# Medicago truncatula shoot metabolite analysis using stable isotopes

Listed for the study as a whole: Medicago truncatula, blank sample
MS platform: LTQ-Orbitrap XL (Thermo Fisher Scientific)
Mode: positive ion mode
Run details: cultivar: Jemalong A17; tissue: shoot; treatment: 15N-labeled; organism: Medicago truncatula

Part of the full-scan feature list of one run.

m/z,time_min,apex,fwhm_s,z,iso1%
533.313,5.71,1.7e6,5,-,-
535.307,5.71,1.5e6,5,-,-
178.110,5.73,3.6e7,9,1,4
175.119,5.73,2.5e7,7,1,9
134.058,5.73,1.8e6,4,-,-
133.061,5.73,9.0e5,4,-,-
103.052,5.75,1.8e6,5,-,-
159.068,5.75,1.1e6,12,-,-
313.155,5.75,1.0e6,4,-,-
173.011,5.77,6.6e6,7,1,2
172.014,5.77,1.7e6,7,-,-
107.047,5.77,1.3e6,8,-,-
171.017,5.77,1.1e6,5,-,-
134.058,5.80,5.3e7,7,1,1
133.061,5.80,3.4e7,7,1,4
135.055,5.82,2.3e8,7,1,4
269.103,5.82,2.2e7,10,1,9
268.106,5.82,1.2e7,10,1,9
267.109,5.82,7.9e6,10,1,8
403.151,5.82,2.3e6,10,1,14
402.154,5.82,2.0e6,10,-,-
401.156,5.82,1.7e6,10,-,-
266.112,5.82,1.7e6,10,1,10
535.204,5.82,1.7e6,10,2,75
537.198,5.82,1.2e6,8,1,20
534.207,5.82,8.7e5,7,2,77
669.252,5.82,8.6e5,8,2,57
135.055,5.84,2.3e8,11,1,4
134.058,5.84,6.3e7,10,1,1
536.201,5.84,2.0e6,8,2,41
117.031,5.84,1.7e6,8,1,5
936.352,5.84,9.8e5,7,-,-
133.061,5.87,3.3e7,9,1,4
135.043,5.89,2.5e6,7,1,4
149.071,5.92,1.5e7,4,1,9
148.074,5.92,5.7e6,4,1,8
131.047,5.92,2.6e6,4,1,9
135.042,5.92,2.5e6,11,1,4
147.077,5.94,1.7e6,8,-,-
130.050,5.94,9.0e5,8,-,-
